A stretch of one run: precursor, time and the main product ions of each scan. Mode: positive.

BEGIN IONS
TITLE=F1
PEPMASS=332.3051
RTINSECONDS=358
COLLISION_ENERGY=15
332.3053 100
240.2499 59
91.0473 24
241.2535 10
92.0508 2
END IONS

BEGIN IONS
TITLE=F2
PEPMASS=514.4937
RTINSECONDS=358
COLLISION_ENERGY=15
514.4957 100
422.4380 45
240.2512 30
423.4435 18
424.4486 8
241.2566 6
328.3715 5
310.3287 5
455.7806 4
366.1801 3
213.2249 3
422.5105 2
333.1149 2
467.3564 2
142.8976 2
378.1371 2
91.0458 2
319.1011 2
404.3924 2
70.0602 2
246.1979 2
457.3629 2
410.2269 2
503.3533 2
400.6672 2
182.0667 1
187.8156 1
268.7319 1
END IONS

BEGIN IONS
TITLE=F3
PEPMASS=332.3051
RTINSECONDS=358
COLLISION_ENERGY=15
332.3057 100
240.2502 61
91.0473 21
241.2521 12
92.0508 2
END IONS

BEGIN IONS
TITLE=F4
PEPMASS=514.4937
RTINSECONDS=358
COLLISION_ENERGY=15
514.4943 100
422.4402 30
240.2502 25
423.4417 11
226.2361 5
424.4473 3
301.1925 3
480.3726 3
280.7456 2
154.0783 2
345.1208 2
346.1155 2
241.2510 2
262.1799 2
241.2600 2
124.1008 2
175.0428 2
312.0516 2
499.1113 1
83.0808 1
439.2110 1
403.9536 1
423.0023 1
425.5037 1
307.1218 1
476.8657 1
330.1071 1
288.1360 1
END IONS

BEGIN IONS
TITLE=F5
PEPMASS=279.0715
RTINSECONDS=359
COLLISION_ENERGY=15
201.0302 100
202.0355 40
279.0685 20
279.0750 11
138.0450 9
154.0595 9
175.0589 9
129.0524 8
160.0707 8
140.9604 7
162.0920 7
234.0911 6
155.0483 6
171.0168 6
236.0745 6
131.0538 6
218.0602 6
152.0504 5
124.0306 5
140.1522 5
180.0972 5
265.2053 4
106.0551 4
132.0552 4
145.0621 4
192.0934 4
239.1212 4
93.0605 3
END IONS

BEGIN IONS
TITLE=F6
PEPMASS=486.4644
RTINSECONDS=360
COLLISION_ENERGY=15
486.4649 100
394.4118 72
240.2477 31
133.0564 12
395.4134 12
184.1947 11
212.2261 9
432.9432 9
439.1652 8
467.0612 8
255.1035 7
377.1219 7
213.0419 6
456.2506 6
266.2662 6
304.1453 5
198.2057 5
359.3226 5
212.2186 5
247.0179 5
291.7578 5
363.6627 5
403.8195 5
238.2305 4
249.0142 4
134.1391 4
268.0960 4
426.9809 4
END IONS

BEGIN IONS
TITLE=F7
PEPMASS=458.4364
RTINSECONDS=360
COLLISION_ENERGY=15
458.4349 100
366.3798 62
212.2218 25
367.3926 7
368.3839 5
213.2290 5
368.3755 4
271.1044 3
288.1251 3
417.2240 3
252.0861 3
308.8862 2
264.8421 2
300.2284 2
182.2222 2
150.0787 2
340.9963 2
175.0611 2
414.1420 2
220.1177 2
58.0611 1
198.2066 1
109.0549 1
63.0440 1
191.1060 1
241.0936 1
247.0262 1
257.0724 1
END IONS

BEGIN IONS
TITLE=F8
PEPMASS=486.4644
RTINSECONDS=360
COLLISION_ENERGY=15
486.4667 100
394.4075 40
395.4213 26
240.2495 18
394.4168 11
319.0830 9
314.1176 8
212.2214 8
303.0727 8
306.1114 7
102.1228 7
366.1196 5
395.4062 5
150.0432 5
327.2274 5
396.4075 5
315.1066 4
351.1283 4
356.1686 4
226.2330 4
444.5263 4
478.5616 4
121.0192 3
241.2504 3
247.0248 3
445.2569 3
215.8351 3
198.2111 3
END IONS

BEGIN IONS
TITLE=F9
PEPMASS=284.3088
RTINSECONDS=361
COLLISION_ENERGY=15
284.3087 100
194.7953 16
133.0862 16
133.8346 15
120.9926 14
90.8814 13
160.8226 13
183.0827 13
149.0597 12
54.8988 12
137.0848 10
209.1647 10
275.9281 9
173.1168 9
51.0759 8
126.1599 8
166.0742 8
259.1514 8
125.0851 7
282.2640 7
126.0829 7
204.8193 7
268.0646 7
145.0506 7
242.1189 7
193.1455 6
65.0935 6
89.9824 6
END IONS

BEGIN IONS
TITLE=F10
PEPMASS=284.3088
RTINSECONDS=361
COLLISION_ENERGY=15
284.3092 100
254.8149 14
167.0157 10
269.1285 10
92.0504 9
251.9483 8
160.0668 8
181.0723 7
78.9800 7
152.0379 7
220.1179 7
230.8784 7
67.0249 7
171.1028 7
179.9540 6
250.9673 6
163.1077 6
226.0652 6
181.0490 6
230.8507 6
216.1141 5
242.0708 5
227.2886 5
240.2169 5
67.0483 4
222.1095 4
132.0847 3
168.9662 3
END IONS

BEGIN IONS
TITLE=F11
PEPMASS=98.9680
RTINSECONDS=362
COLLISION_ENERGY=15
84.9375 100
78.0147 50
86.0793 37
97.0005 22
END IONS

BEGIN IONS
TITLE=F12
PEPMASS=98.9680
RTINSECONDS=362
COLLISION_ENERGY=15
96.3003 100
84.9224 80
77.5000 67
63.2880 35
END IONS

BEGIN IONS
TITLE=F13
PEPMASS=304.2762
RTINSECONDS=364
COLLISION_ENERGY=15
304.2760 100
212.2215 59
91.0472 39
213.2247 12
92.0498 5
73.9910 2
115.0501 2
178.9521 2
106.9667 2
282.2754 2
214.2277 2
58.0603 2
229.7355 2
231.2355 2
126.0464 2
272.0672 2
54.0151 2
149.1110 2
131.8616 2
167.0756 2
256.2502 1
133.0266 1
187.8187 1
80.9517 1
197.0774 1
215.1108 1
END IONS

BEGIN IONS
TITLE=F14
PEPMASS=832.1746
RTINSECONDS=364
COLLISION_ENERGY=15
355.0422 100
281.0317 69
221.0659 43
356.0424 37
832.1705 34
357.0419 30
340.9912 24
207.0156 21
147.0540 19
266.9776 18
282.0320 18
429.0495 10
415.0086 10
326.9372 8
400.9473 8
222.0642 7
326.9451 6
647.8359 6
208.0185 6
429.0594 6
489.0177 6
283.0269 5
283.0215 5
73.0409 5
503.0690 4
577.0818 4
538.5817 4
372.1429 4
END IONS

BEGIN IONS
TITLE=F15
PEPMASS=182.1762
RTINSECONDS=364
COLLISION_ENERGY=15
182.1744 100
165.0905 91
106.0666 78
121.0716 75
81.0649 47
102.9589 42
81.0374 40
98.9696 38
154.0755 32
64.9309 31
95.0508 29
140.1167 27
END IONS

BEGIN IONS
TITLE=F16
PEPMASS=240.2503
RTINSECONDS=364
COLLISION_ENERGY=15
240.2488 100
135.0690 22
98.9675 18
145.0544 15
79.0479 15
175.0818 14
197.0774 11
198.0512 10
141.0407 10
99.0358 9
109.0676 9
95.0790 9
141.0566 8
74.0544 8
133.0558 8
137.0828 7
91.0489 7
171.0282 6
145.0620 6
225.0226 5
106.0533 5
END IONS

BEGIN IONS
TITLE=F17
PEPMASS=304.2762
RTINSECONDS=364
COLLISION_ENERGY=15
304.2758 100
212.2208 91
91.0473 31
213.2240 18
92.0498 5
178.9549 3
142.9081 2
92.0420 2
110.0514 2
211.0115 2
214.2293 2
END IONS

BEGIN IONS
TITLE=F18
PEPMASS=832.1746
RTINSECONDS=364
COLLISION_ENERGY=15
355.0423 100
281.0298 89
221.0670 34
356.0400 32
340.9952 28
832.1799 23
207.0161 22
147.0552 21
266.9772 20
149.0344 13
415.0007 13
357.0438 13
429.0525 12
268.9801 11
282.0313 11
356.0504 10
326.9398 8
222.0704 8
341.9883 8
832.1677 7
402.9490 7
503.0810 7
503.0638 6
755.1220 6
283.0238 6
148.0552 5
358.0411 5
417.0012 5
END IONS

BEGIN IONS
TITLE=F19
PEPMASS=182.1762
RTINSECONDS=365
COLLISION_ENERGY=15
101.0012 100
139.0750 66
126.0838 48
157.0651 41
145.0637 41
83.0806 38
109.0695 34
168.0361 31
END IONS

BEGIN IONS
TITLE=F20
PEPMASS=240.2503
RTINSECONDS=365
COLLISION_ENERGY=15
240.2485 100
165.0562 20
130.0691 14
213.0839 12
223.2062 11
135.0705 10
117.0348 9
160.0738 8
71.0818 6
140.9604 6
157.0637 5
208.0619 5
165.0268 5
167.0559 5
185.0565 5
123.0828 5
155.0609 4
END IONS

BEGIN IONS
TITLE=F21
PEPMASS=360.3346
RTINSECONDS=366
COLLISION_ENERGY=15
360.3349 100
268.2797 36
91.0475 16
269.2797 12
269.2859 3
149.0854 3
77.0161 3
220.0205 2
218.1803 2
159.1347 2
173.1029 1
194.0791 1
150.0823 1
282.3117 1
168.0530 1
152.0453 1
242.0613 1
94.0588 1
246.1559 1
275.2434 1
96.0506 1
131.0748 1
242.8112 1
159.1049 1
137.9228 1
111.0464 1
130.9435 1
148.8316 1
END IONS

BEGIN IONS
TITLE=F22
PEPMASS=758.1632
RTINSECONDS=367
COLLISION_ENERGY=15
281.0288 100
340.9937 52
221.0679 35
415.0048 34
282.0325 33
147.0551 27
758.1647 26
430.0574 22
355.0383 21
429.0548 20
326.9458 18
266.9768 14
504.0765 13
283.0274 12
326.9384 12
503.0718 10
207.0141 9
356.0545 9
208.0191 9
73.0416 6
579.9042 5
362.8103 5
416.9971 5
327.9446 5
328.9418 5
391.8158 5
267.9803 5
400.0739 5
END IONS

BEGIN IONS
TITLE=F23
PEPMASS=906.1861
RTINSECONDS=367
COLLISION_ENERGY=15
340.9909 100
355.0432 95
281.0290 80
429.0527 67
221.0675 45
906.1866 43
356.0430 32
147.0554 25
400.9565 20
266.9744 19
430.0562 17
341.9899 15
342.9915 15
431.0534 14
266.9808 13
282.0259 12
207.0142 12
430.0490 11
432.0480 11
401.9487 11
357.0335 10
225.0253 10
357.0431 10
149.0374 8
284.9814 8
222.0638 8
356.0507 8
295.0808 8
END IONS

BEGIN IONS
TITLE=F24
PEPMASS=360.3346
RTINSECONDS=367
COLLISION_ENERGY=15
360.3345 100
268.2794 52
91.0477 25
269.2814 6
135.0707 3
270.2843 3
269.2888 3
347.6742 2
133.0519 2
92.0512 2
153.0843 2
290.8078 1
END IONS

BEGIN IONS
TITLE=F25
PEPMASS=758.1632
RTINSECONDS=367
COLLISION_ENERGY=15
281.0276 100
758.1582 50
340.9901 43
282.0298 24
221.0664 21
415.0052 20
355.0405 16
326.9407 14
147.0544 14
341.9926 13
207.0141 12
299.0372 12
429.0565 11
283.0304 11
371.0940 10
266.9808 9
370.0975 8
504.0596 7
504.0729 6
357.0402 6
226.0302 6
416.0042 5
325.9586 5
265.0044 5
503.0623 5
73.0419 5
266.9745 5
149.0495 5
END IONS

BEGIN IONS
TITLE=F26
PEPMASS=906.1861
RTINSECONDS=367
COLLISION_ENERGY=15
340.9896 100
355.0409 99
221.0674 63
429.0507 51
430.0569 42
281.0274 40
906.1934 36
429.0597 29
341.9911 27
147.0572 26
266.9783 24
282.0284 22
431.0501 20
207.0176 19
222.0673 18
400.9529 17
356.0391 17
356.0475 15
357.0410 13
503.0664 12
221.0592 12
401.9539 11
342.9950 11
147.0529 10
283.0312 10
400.9447 10
296.0811 10
326.9411 9
END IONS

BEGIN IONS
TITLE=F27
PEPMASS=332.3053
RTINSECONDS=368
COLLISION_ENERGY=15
332.3058 100
240.2498 52
91.0475 25
241.2539 10
92.0504 2
END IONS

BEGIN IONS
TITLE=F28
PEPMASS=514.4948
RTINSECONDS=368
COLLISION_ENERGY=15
514.4957 100
422.4414 27
240.2499 26
423.4411 12
241.2497 6
422.4280 6
166.0659 4
347.1284 4
409.9197 3
393.1912 3
448.2577 3
458.6715 3
226.2329 2
476.2909 2
299.3086 2
100.0305 2
142.1474 2
382.7193 2
467.1994 2
132.0285 2
161.0842 2
366.3857 2
405.8738 2
401.7110 2
422.8814 2
498.2133 2
398.1487 2
208.8500 1
END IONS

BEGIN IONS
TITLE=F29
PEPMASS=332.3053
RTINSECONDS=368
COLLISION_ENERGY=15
332.3058 100
240.2499 45
91.0475 20
241.2533 7
92.0514 3
END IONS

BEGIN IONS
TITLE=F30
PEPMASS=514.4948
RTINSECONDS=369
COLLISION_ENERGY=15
514.4923 100
422.4396 51
240.2484 21
423.4438 13
422.4288 10
148.0445 5
504.7569 5
496.7964 5
226.2340 4
241.2505 4
424.4467 3
423.4306 3
494.7951 3
225.0936 3
225.0024 2
350.1454 2
264.0442 2
457.8086 2
91.0464 2
255.7777 2
351.6727 2
462.1407 2
365.9545 2
349.1442 2
181.9498 2
447.7917 2
383.2284 1
475.3062 1
END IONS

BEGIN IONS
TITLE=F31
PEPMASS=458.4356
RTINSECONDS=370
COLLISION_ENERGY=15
458.4341 100
366.3845 26
212.2226 20
366.3755 20
367.3790 17
125.1160 8
424.9558 7
367.3846 7
333.4019 6
350.9383 6
349.0421 5
275.3346 5
213.2440 4
376.0228 4
170.0427 4
273.1771 4
150.9851 4
242.2841 4
213.2242 4
289.0179 4
454.5167 4
184.9188 4
453.8285 3
275.0659 3
325.7497 3
270.0582 3
430.1887 3
83.9393 3
END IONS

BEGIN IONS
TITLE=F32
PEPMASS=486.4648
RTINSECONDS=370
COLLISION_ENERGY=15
486.4662 100
394.4112 21
247.0205 10
226.2320 7
240.2537 6
216.1024 5
258.1053 5
160.1116 5
375.3754 4
91.0488 4
439.0874 4
396.4191 4
442.4922 4
121.0932 4
395.4015 3
240.2467 3
351.1318 3
305.1219 3
354.7244 3
164.0895 3
212.2214 3
205.9964 3
107.0764 3
395.4107 2
378.1286 2
418.9666 2
349.0627 2
212.0579 2
END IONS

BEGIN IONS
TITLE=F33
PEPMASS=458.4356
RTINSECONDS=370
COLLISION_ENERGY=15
458.4349 100
212.2230 29
366.3860 28
366.3763 25
367.3886 16
121.0507 7
198.2094 7
182.9091 5
247.0927 4
91.0466 4
153.0610 3
183.9376 3
321.0847 3
198.2031 3
210.2091 3
279.0580 3
356.7357 3
363.1797 2
109.0568 2
338.1119 2
402.9447 2
306.0993 2
325.2475 2
348.3519 2
368.1658 2
83.0765 2
426.1367 2
166.0742 2
END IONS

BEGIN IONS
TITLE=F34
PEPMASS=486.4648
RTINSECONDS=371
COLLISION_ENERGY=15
486.4675 100
394.4113 62
206.0065 33
240.2501 24
254.2682 10
282.2217 9
395.4066 8
252.3136 7
396.4230 6
224.0782 6
149.0817 6
399.1661 6
412.1706 6
187.1005 5
371.9864 5
296.1281 5
395.4161 5
325.8752 5
401.1109 5
408.1358 5
228.1235 5
384.9228 5
318.8443 4
93.0610 4
428.1084 4
408.9174 4
349.0832 4
409.0687 4
END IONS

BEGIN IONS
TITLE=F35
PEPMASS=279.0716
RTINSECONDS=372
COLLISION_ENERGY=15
279.0713 100
201.0276 59
201.0331 52
123.0833 25
120.0715 15
173.0368 13
91.0210 13
170.0181 13
175.1109 13
189.0744 12
179.1643 11
162.1128 10
146.0694 10
79.0487 9
152.0531 9
171.0425 9
163.0640 9
223.0265 8
128.0547 8
185.1081 8
129.0603 7
144.0448 7
203.0346 7
77.0297 7
65.0869 7
158.9643 7
183.0174 7
207.0854 7
END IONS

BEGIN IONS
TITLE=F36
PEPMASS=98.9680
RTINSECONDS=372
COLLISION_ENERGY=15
78.0198 100
68.9774 76
94.0673 57
85.0402 55
END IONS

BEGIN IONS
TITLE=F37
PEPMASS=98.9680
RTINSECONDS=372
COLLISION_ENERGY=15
92.0543 100
70.6002 88
79.1085 52
END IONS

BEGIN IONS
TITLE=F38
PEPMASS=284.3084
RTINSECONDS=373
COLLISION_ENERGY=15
284.3081 100
214.0808 15
96.0498 15
91.0479 14
104.0352 14
183.1752 13
68.0469 12
87.1206 12
240.2861 12
167.0836 11
95.0527 11
162.9181 11
56.0367 10
274.0628 10
134.0592 10
186.9545 10
246.0194 10
77.9927 9
245.2110 9
94.0161 8
151.0441 8
225.1075 8
231.1308 8
164.9384 8
173.0863 7
268.3116 7
205.7869 7
244.1248 7
END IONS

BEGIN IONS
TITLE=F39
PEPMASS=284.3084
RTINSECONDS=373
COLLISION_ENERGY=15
284.3100 100
154.0403 34
220.8584 25
129.0592 16
202.1156 16
135.0883 16
269.1401 15
94.9108 13
89.9684 12
143.0491 11
200.0771 11
211.0504 11
122.0897 11
268.9743 11
153.1221 10
271.3056 10
239.1106 10
141.9264 9
199.0734 9
250.9458 9
250.9535 8
175.0537 8
190.1237 8
126.0960 8
271.0938 7
103.0121 6
122.0493 6
161.0678 6
END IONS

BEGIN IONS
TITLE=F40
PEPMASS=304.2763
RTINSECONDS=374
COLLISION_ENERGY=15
304.2749 100
212.2217 57
91.0472 42
213.2252 9
92.0512 9
266.9805 4
80.0723 3
187.0398 3
189.0771 3
246.8359 3
180.0813 2
175.9928 2
166.1232 2
159.1593 2
255.0008 2
205.1467 2
180.8222 2
156.0732 1
261.1112 1
210.9322 1
222.0377 1
79.0506 1
144.0802 1
93.0631 1
287.3257 1
214.2270 1
237.0707 1
242.0555 1
END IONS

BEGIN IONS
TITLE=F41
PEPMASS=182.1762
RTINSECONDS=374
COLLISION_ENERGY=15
182.1751 100
98.9699 48
79.0488 41
152.1371 38
137.0963 36
106.0577 36
150.0249 34
166.0292 32
58.0247 30
84.9892 30
END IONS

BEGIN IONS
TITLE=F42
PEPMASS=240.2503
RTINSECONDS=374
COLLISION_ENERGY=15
240.2477 100
164.1142 32
142.0417 24
153.0586 23
195.1339 19
137.1001 17
213.0723 16
95.0537 16
150.0787 14
109.0906 13
163.0656 13
181.0380 13
130.0533 12
172.1012 12
120.1336 11
223.1371 11
226.0619 11
204.1263 9
152.0365 7
195.1834 7
224.0925 7
107.0401 6
121.0538 6
212.0685 6
END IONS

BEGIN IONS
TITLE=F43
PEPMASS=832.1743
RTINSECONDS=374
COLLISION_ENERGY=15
355.0425 100
281.0278 78
356.0444 59
221.0681 49
832.1744 27
340.9906 21
266.9776 18
147.0552 18
282.0281 17
415.0038 16
357.0331 14
326.9397 12
207.0149 12
283.0301 11
341.9948 10
267.9770 9
222.0699 9
357.0430 9
429.0556 8
73.0414 8
225.0281 7
223.0635 7
400.9559 7
591.6498 6
149.0299 6
327.9391 6
358.0428 6
505.0679 6
END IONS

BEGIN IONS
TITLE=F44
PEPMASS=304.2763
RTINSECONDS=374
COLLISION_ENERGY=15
304.2765 100
212.2217 44
91.0474 29
213.2267 10
213.2215 4
248.0549 2
214.2302 2
124.0770 1
153.8479 1
107.0773 1
288.2104 1
106.9898 1
203.9850 1
289.3244 1
167.0632 1
90.8980 1
91.0959 1
117.0631 1
116.0621 1
120.0796 1
266.9811 1
END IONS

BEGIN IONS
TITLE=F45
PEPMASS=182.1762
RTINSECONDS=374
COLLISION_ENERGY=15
92.0432 100
118.0460 100
106.0569 87
119.0532 68
117.0480 62
141.0745 58
152.0587 58
111.0821 53
139.0631 49
168.0346 49
98.0885 43
67.0500 43
147.0822 40
83.0682 38
123.0822 34
150.0289 32
171.0643 28
END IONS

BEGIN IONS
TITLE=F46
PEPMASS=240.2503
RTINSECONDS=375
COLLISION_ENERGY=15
240.2491 100
215.9864 32
81.0643 16
166.9948 12
98.9687 11
196.0601 11
135.0951 10
199.0243 10
221.1477 9
157.0160 9
144.0867 7
223.1607 6
77.0340 6
END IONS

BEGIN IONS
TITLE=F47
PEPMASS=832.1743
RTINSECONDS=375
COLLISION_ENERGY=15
355.0416 100
221.0688 83
281.0280 75
266.9788 35
832.1762 30
340.9897 28
356.0422 21
282.0317 18
415.0036 17
429.0597 13
503.0689 13
147.0544 12
222.0666 12
283.0266 11
816.1592 11
400.9537 9
340.9958 8
341.9948 7
206.0369 6
223.0637 5
73.0414 5
358.0374 5
341.9818 5
357.0374 5
429.0481 5
282.0219 5
222.0614 5
354.8907 5
END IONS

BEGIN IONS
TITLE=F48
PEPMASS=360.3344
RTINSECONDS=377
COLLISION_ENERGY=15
360.3339 100
268.2795 40
269.2841 13
91.0465 9
91.0499 3
181.0739 2
304.1788 2
285.8746 2
200.0802 2
94.8628 2
109.0564 1
197.2208 1
239.8335 1
133.0922 1
220.9680 1
301.0489 1
196.2148 1
149.0978 1
80.9496 1
65.9397 1
78.9784 1
335.6978 1
256.0691 1
258.1848 1
230.7456 1
321.3547 1
END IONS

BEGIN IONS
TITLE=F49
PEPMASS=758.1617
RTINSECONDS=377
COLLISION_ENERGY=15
281.0289 100
147.0542 38
340.9908 37
282.0304 36
221.0686 28
758.1646 26
429.0524 16
415.0030 15
355.0409 13
503.0678 13
283.0275 13
430.0567 12
326.9396 10
147.0503 10
341.9974 8
207.0143 8
266.9787 8
148.0556 8
116.0703 8
400.9485 8
343.9930 7
342.9888 6
149.0357 6
223.0657 6
324.9635 6
721.2559 6
416.9981 6
268.9601 5
END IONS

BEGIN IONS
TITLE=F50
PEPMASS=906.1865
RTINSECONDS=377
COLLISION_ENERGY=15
340.9922 100
281.0286 86
221.0672 60
355.0418 58
906.1882 53
429.0543 52
430.0561 24
356.0478 23
266.9773 18
341.9885 15
207.0144 14
342.9883 12
356.0353 12
222.0706 11
342.9991 9
282.0329 8
295.0826 8
515.4525 8
284.9893 7
400.9537 7
147.0541 7
417.0001 7
271.1785 7
283.0266 7
326.9476 6
357.0374 5
222.0643 5
357.0289 5
END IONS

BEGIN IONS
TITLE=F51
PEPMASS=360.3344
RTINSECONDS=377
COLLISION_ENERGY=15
360.3344 100
268.2784 43
91.0483 23
269.2807 11
65.0360 2
269.3078 2
135.0732 2
92.0518 2
333.1539 2
262.1950 1
341.9940 1
286.2934 1
146.9989 1
276.1986 1
119.0770 1
269.8565 1
288.0509 1
181.0723 1
175.0709 1
319.1333 1
END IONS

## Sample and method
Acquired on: Waters SYNAPT G2-S
